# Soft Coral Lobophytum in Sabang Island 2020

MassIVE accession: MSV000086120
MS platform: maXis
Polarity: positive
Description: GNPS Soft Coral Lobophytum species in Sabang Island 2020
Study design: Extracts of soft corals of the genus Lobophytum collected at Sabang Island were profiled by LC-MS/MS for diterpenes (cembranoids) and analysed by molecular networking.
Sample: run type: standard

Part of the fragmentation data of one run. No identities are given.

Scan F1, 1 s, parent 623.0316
269.9227 = 0.036
289.9311 = 0.056
331.9442 = 0.072
351.9514 = 0.055
393.9636 = 0.159
413.9706 = 0.084
415.9669 = 0.099
455.9821 = 0.129
457.9805 = 0.043
475.9898 = 0.163
477.9862 = 0.302
540.0043 = 0.779
541.0066 = 0.094
558.0153 = 0.274
623.0321 = 1.000

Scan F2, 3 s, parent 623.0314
289.9296 = 0.037
331.9442 = 0.080
351.9525 = 0.056
393.9644 = 0.154
413.9707 = 0.086
415.9677 = 0.082
455.9826 = 0.122
457.9799 = 0.044
475.9897 = 0.155
477.9859 = 0.273
478.9850 = 0.036
540.0038 = 0.729
541.0077 = 0.081
558.0156 = 0.229
623.0320 = 1.000

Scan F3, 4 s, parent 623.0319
289.9315 = 0.043
331.9434 = 0.073
351.9495 = 0.068
353.9462 = 0.037
393.9642 = 0.142
413.9699 = 0.102
415.9663 = 0.099
455.9827 = 0.157
457.9781 = 0.041
475.9900 = 0.159
477.9861 = 0.289
540.0043 = 0.785
541.0080 = 0.077
558.0155 = 0.249
623.0312 = 1.000

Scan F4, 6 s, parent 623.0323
289.9315 = 0.035
331.9442 = 0.072
351.9511 = 0.059
373.9551 = 0.035
393.9641 = 0.168
413.9710 = 0.108
415.9666 = 0.108
455.9829 = 0.147
457.9783 = 0.045
475.9897 = 0.158
477.9861 = 0.293
478.9863 = 0.037
540.0041 = 0.764
541.0071 = 0.092
558.0156 = 0.274
623.0319 = 1.000

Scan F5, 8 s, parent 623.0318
289.9309 = 0.043
331.9433 = 0.091
351.9512 = 0.064
353.9438 = 0.034
393.9638 = 0.169
395.9597 = 0.036
413.9703 = 0.103
415.9671 = 0.105
455.9831 = 0.138
457.9799 = 0.045
475.9897 = 0.167
477.9857 = 0.256
540.0042 = 0.763
541.0053 = 0.086
558.0148 = 0.235
623.0319 = 1.000

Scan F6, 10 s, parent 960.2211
90.9450 = 0.025
325.2062 = 0.034
337.1701 = 0.023
339.1829 = 0.447
340.1870 = 0.131
341.1969 = 0.202
342.2013 = 0.050
343.2133 = 0.052
357.1938 = 0.107
358.1981 = 0.030
644.0119 = 1.000
645.0108 = 0.102
646.0129 = 0.026

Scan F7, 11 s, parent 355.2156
183.0243 = 0.064
185.0211 = 0.058
269.8702 = 0.054
270.9129 = 0.054
355.2168 = 1.000

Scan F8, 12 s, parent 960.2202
158.9393 = 0.021
325.1958 = 0.022
337.1663 = 0.021
338.1724 = 0.021
339.1837 = 0.595
340.1879 = 0.082
341.1996 = 0.253
342.1990 = 0.063
343.2133 = 0.041
357.1947 = 0.140
358.1926 = 0.034
644.0122 = 1.000
645.0138 = 0.090

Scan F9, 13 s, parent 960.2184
226.9326 = 0.028
337.1685 = 0.022
339.1840 = 0.517
340.1858 = 0.132
341.1983 = 0.220
342.2051 = 0.053
343.1747 = 0.022
343.2125 = 0.056
357.1918 = 0.080
358.1975 = 0.033
644.0124 = 1.000
645.0119 = 0.144
646.0173 = 0.040

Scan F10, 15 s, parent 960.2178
80.9127 = 0.033
223.0835 = 0.033
297.2018 = 0.028
325.2037 = 0.083
337.1703 = 0.035
338.1770 = 0.028
339.1822 = 0.571
340.1866 = 0.106
340.3580 = 0.025
341.1979 = 0.299
342.1980 = 0.086
343.1763 = 0.033
343.2161 = 0.102
357.1960 = 0.119
644.0112 = 1.000
645.0115 = 0.144

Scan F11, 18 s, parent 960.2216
325.2090 = 0.058
337.1719 = 0.034
339.1829 = 0.785
340.1870 = 0.169
341.1985 = 0.253
342.2049 = 0.064
343.1840 = 0.037
343.2160 = 0.078
357.1969 = 0.137
644.0112 = 1.000
645.0112 = 0.252

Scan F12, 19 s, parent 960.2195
132.9624 = 0.026
337.1668 = 0.056
339.1833 = 0.583
340.1867 = 0.116
341.2010 = 0.199
342.1995 = 0.059
343.2114 = 0.030
344.2078 = 0.022
357.1950 = 0.154
358.1997 = 0.028
644.0104 = 1.000
645.0122 = 0.148

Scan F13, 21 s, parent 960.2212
158.9405 = 0.026
325.2055 = 0.021
337.1664 = 0.026
339.1835 = 0.523
340.1909 = 0.139
341.1986 = 0.241
342.2053 = 0.134
343.2218 = 0.025
357.1942 = 0.108
644.0109 = 1.000
645.0189 = 0.198

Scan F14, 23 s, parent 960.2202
226.9337 = 0.040
339.1851 = 0.680
340.1859 = 0.166
341.2019 = 0.205
342.2030 = 0.067
343.2166 = 0.060
357.1926 = 0.116
358.1988 = 0.028
363.1910 = 0.021
644.0121 = 1.000
645.0103 = 0.116

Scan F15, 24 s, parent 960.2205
325.2056 = 0.035
326.2158 = 0.026
337.1638 = 0.024
339.1819 = 0.595
340.1853 = 0.220
341.1984 = 0.290
342.2013 = 0.047
343.2098 = 0.055
357.1941 = 0.154
644.0103 = 1.000
645.0148 = 0.289
646.0157 = 0.033

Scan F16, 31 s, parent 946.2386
301.1956 = 0.022
323.1863 = 0.104
325.1614 = 0.022
325.2032 = 0.294
326.2066 = 0.084
327.1844 = 0.029
327.2209 = 0.099
328.2195 = 0.023
341.1973 = 0.034
355.1825 = 0.026
644.0098 = 1.000
645.0161 = 0.128
646.0175 = 0.050

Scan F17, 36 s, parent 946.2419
323.1886 = 0.082
325.2025 = 0.369
326.2066 = 0.104
327.2195 = 0.122
328.2180 = 0.051
329.1959 = 0.030
339.1896 = 0.037
341.1987 = 0.051
367.2144 = 0.023
644.0105 = 1.000
645.0170 = 0.196
667.2803 = 0.023
811.7274 = 0.024

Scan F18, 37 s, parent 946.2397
226.9274 = 0.027
288.9092 = 0.033
323.1909 = 0.132
324.1934 = 0.045
325.2023 = 0.272
326.2044 = 0.088
327.2178 = 0.185
329.2279 = 0.042
341.1914 = 0.036
644.0107 = 1.000
645.0142 = 0.160
768.7279 = 0.025

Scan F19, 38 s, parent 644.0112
90.9435 = 0.037
123.0126 = 0.049
220.9145 = 0.037
297.2021 = 0.038
325.2043 = 0.260
326.2087 = 0.139
327.1341 = 0.038
327.2152 = 0.323
328.2206 = 0.123
329.2228 = 0.048
330.1243 = 0.049
339.1833 = 0.273
340.1937 = 0.104
341.1971 = 0.191
343.1762 = 0.049
343.2131 = 0.063
357.1940 = 0.039
372.8260 = 0.038
389.1905 = 0.048
482.8093 = 0.049
602.0339 = 0.043
644.0136 = 1.000

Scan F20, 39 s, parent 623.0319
289.9310 = 0.046
331.9437 = 0.079
351.9510 = 0.059
393.9644 = 0.150
413.9717 = 0.085
415.9677 = 0.088
455.9840 = 0.142
457.9786 = 0.039
475.9901 = 0.140
477.9856 = 0.280
540.0039 = 0.697
541.0059 = 0.093
558.0145 = 0.216
623.0317 = 1.000

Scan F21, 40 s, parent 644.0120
323.1868 = 0.078
325.2015 = 0.352
326.2083 = 0.112
327.2194 = 0.359
328.2263 = 0.091
329.2077 = 0.061
339.1815 = 0.109
340.1805 = 0.117
341.2001 = 0.295
342.2003 = 0.080
343.2152 = 0.153
361.8503 = 0.041
602.0219 = 0.125
644.0121 = 1.000

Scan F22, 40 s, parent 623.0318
289.9302 = 0.034
331.9431 = 0.080
351.9505 = 0.053
353.9482 = 0.038
393.9635 = 0.140
413.9693 = 0.098
415.9668 = 0.087
455.9836 = 0.140
457.9785 = 0.047
475.9904 = 0.152
477.9849 = 0.255
478.9826 = 0.034
540.0046 = 0.709
541.0081 = 0.077
558.0153 = 0.225
623.0320 = 1.000

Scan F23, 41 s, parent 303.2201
79.0190 = 0.267
81.0356 = 0.250
91.0228 = 0.205
93.0376 = 0.520
95.0176 = 0.290
95.0538 = 0.308
105.0405 = 0.520
107.0559 = 0.569
109.0347 = 0.480
109.0703 = 0.194
119.0571 = 0.521
121.0732 = 0.329
131.0574 = 0.197
133.0741 = 0.647
135.0528 = 0.322
137.0694 = 0.231
143.0618 = 0.204
145.0755 = 0.632
147.0910 = 0.497
149.0722 = 0.231
149.1076 = 0.195
151.0876 = 0.228
157.0772 = 0.268
159.0944 = 0.684
161.0738 = 0.390
161.1093 = 0.249
163.0895 = 1.000
169.0791 = 0.328
171.0944 = 0.257
175.0897 = 0.474
177.1060 = 0.210
177.1411 = 0.223
185.1105 = 0.216
189.1437 = 0.194
285.2061 = 0.347
303.2201 = 0.405

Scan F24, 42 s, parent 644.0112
324.1844 = 0.048
325.2030 = 0.338
326.2069 = 0.055
327.2188 = 0.474
328.2213 = 0.182
329.2043 = 0.087
331.1395 = 0.036
339.1814 = 0.239
341.1985 = 0.234
342.2029 = 0.104
343.2198 = 0.040
357.2081 = 0.038
358.1987 = 0.040
374.0068 = 0.039
500.7684 = 0.037
602.0179 = 0.062
644.0137 = 1.000

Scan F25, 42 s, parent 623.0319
289.9308 = 0.056
331.9446 = 0.070
351.9518 = 0.057
373.9573 = 0.038
393.9633 = 0.153
413.9713 = 0.095
415.9684 = 0.110
455.9836 = 0.157
457.9785 = 0.053
475.9897 = 0.157
477.9865 = 0.272
478.9846 = 0.039
540.0040 = 0.789
541.0081 = 0.088
558.0148 = 0.258
559.0161 = 0.039
623.0318 = 1.000

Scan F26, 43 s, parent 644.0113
188.8950 = 0.052
269.9431 = 0.052
325.2033 = 0.293
326.2031 = 0.062
327.1837 = 0.053
327.2196 = 0.390
328.2262 = 0.125
329.1957 = 0.190
339.1819 = 0.357
340.1873 = 0.127
341.1977 = 0.319
342.2016 = 0.117
343.2144 = 0.099
344.2190 = 0.066
345.2378 = 0.072
357.1990 = 0.049
448.8318 = 0.055
507.8727 = 0.050
510.7952 = 0.051
602.0240 = 0.101
644.0109 = 1.000

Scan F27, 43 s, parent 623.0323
289.9315 = 0.041
331.9435 = 0.078
351.9504 = 0.054
373.9534 = 0.035
393.9637 = 0.140
413.9707 = 0.101
415.9658 = 0.089
455.9823 = 0.122
457.9786 = 0.045
475.9888 = 0.139
477.9859 = 0.267
540.0045 = 0.753
541.0078 = 0.086
558.0142 = 0.217
559.0204 = 0.035
623.0315 = 1.000

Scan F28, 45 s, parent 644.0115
158.9380 = 0.041
232.9142 = 0.052
325.2075 = 0.524
326.2094 = 0.233
327.2174 = 0.283
328.2235 = 0.100
329.1950 = 0.078
329.2283 = 0.042
339.1808 = 0.295
340.1868 = 0.064
341.1959 = 0.191
342.2037 = 0.042
343.2097 = 0.085
355.2180 = 0.044
357.1899 = 0.045
372.9133 = 0.041
566.7316 = 0.040
644.0060 = 1.000

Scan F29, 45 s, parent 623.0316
289.9297 = 0.038
331.9445 = 0.067
351.9509 = 0.048
393.9637 = 0.158
413.9719 = 0.098
415.9657 = 0.094
455.9831 = 0.129
457.9799 = 0.040
475.9911 = 0.137
477.9853 = 0.290
478.9857 = 0.038
540.0037 = 0.749
541.0079 = 0.077
558.0151 = 0.209
623.0318 = 1.000

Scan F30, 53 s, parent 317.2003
91.0218 = 0.240
93.0374 = 0.258
95.0535 = 0.224
98.9540 = 0.157
105.0388 = 1.000
107.0551 = 0.554
119.0578 = 0.607
121.0731 = 0.311
123.0536 = 0.182
131.0574 = 0.152
133.0751 = 0.542
135.0547 = 0.230
135.0904 = 0.287
143.0598 = 0.350
145.0778 = 0.444
147.0933 = 0.244
149.0729 = 0.157
151.0486 = 0.182
156.0691 = 0.182
157.0786 = 0.366
158.0838 = 0.218
159.0929 = 0.403
161.0746 = 0.610
161.1084 = 0.160
163.0881 = 0.208
169.0790 = 0.208
171.0955 = 0.223
173.0740 = 0.303
173.1155 = 0.215
175.0902 = 0.160
177.0673 = 0.215
178.0751 = 0.166
183.0961 = 0.301
185.1134 = 0.258
196.1034 = 0.188
197.1113 = 0.234

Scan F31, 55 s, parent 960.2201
90.9450 = 0.021
226.9363 = 0.032
325.2103 = 0.025
337.1608 = 0.035
339.1841 = 0.659
340.1906 = 0.109
341.1983 = 0.277
342.2023 = 0.042
343.1814 = 0.023
343.2172 = 0.061
357.1971 = 0.080
358.1927 = 0.025
644.0110 = 1.000
645.0119 = 0.124

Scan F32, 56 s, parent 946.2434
90.9436 = 0.031
323.1918 = 0.044
324.1934 = 0.025
325.2047 = 0.445
326.2120 = 0.037
327.1798 = 0.042
327.2180 = 0.202
328.2237 = 0.036
330.2324 = 0.040
339.1814 = 0.028
341.2005 = 0.067
343.2107 = 0.027
357.2022 = 0.031
644.0120 = 1.000
645.0189 = 0.167
885.8463 = 0.025

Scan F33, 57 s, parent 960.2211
80.9132 = 0.029
158.9415 = 0.026
325.2104 = 0.025
339.1843 = 0.610
340.1871 = 0.200
341.2004 = 0.355
342.2012 = 0.023
343.2089 = 0.041
357.1950 = 0.218
358.1976 = 0.039
643.9201 = 0.025
644.0108 = 1.000
645.0121 = 0.165
646.0096 = 0.030

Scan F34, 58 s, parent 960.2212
325.2013 = 0.057
339.1824 = 0.694
340.1853 = 0.220
341.1621 = 0.027
341.1994 = 0.327
342.2043 = 0.095
343.1763 = 0.027
343.2198 = 0.100
357.1989 = 0.174
634.7645 = 0.023
644.0130 = 1.000
645.0128 = 0.214
708.7438 = 0.024

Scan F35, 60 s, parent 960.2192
191.0528 = 0.023
325.2038 = 0.042
339.1841 = 0.821
340.1862 = 0.169
341.1989 = 0.344
342.2016 = 0.088
343.2134 = 0.073
357.1957 = 0.153
385.2126 = 0.021
454.9618 = 0.022
644.0110 = 1.000
645.0150 = 0.168
646.0171 = 0.046
808.6685 = 0.021

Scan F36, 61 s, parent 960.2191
325.2000 = 0.033
339.1820 = 0.462
340.1890 = 0.147
341.1984 = 0.259
342.2027 = 0.035
343.2152 = 0.029
357.1979 = 0.083
358.1974 = 0.027
644.0101 = 1.000
645.0114 = 0.139
646.0121 = 0.021

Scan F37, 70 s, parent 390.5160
98.9543 = 0.857
116.9706 = 0.426
147.0926 = 0.505
148.0573 = 0.388
149.0003 = 0.553
164.8991 = 0.489
188.0236 = 1.000
268.9079 = 0.388
276.9522 = 0.351
278.9207 = 0.357
291.1407 = 0.468
294.1310 = 0.484
301.0943 = 0.410
313.1394 = 0.628
314.1269 = 0.357
331.1931 = 0.394
357.1585 = 0.936
360.1816 = 0.351
371.1776 = 0.473
373.1867 = 0.543
374.1967 = 0.410
388.1722 = 0.851

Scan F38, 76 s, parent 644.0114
288.9247 = 0.046
325.2036 = 0.320
326.2080 = 0.106
327.2191 = 0.241
328.2247 = 0.083
329.1960 = 0.041
331.1423 = 0.048
339.1798 = 0.199
340.1897 = 0.075
341.1969 = 0.194
342.2127 = 0.041
343.2142 = 0.053
357.1923 = 0.054
358.2026 = 0.050
373.1874 = 0.046
446.8398 = 0.052
463.0966 = 0.044
644.0096 = 1.000

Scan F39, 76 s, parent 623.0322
289.9314 = 0.055
331.9454 = 0.074
351.9523 = 0.047
393.9637 = 0.142
413.9708 = 0.088
415.9670 = 0.104
455.9834 = 0.122
457.9773 = 0.043
475.9901 = 0.144
477.9853 = 0.254
540.0049 = 0.733
541.0084 = 0.089
558.0145 = 0.232
623.0313 = 1.000

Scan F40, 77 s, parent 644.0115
90.9416 = 0.038
107.0563 = 0.037
325.2039 = 0.249
327.2206 = 0.369
328.2234 = 0.111
329.1981 = 0.036
339.1827 = 0.211
340.1872 = 0.092
341.1990 = 0.211
343.2148 = 0.039
357.1916 = 0.052
358.2051 = 0.033
374.1964 = 0.038
389.1764 = 0.031
542.7598 = 0.033
602.0212 = 0.037
644.0113 = 1.000
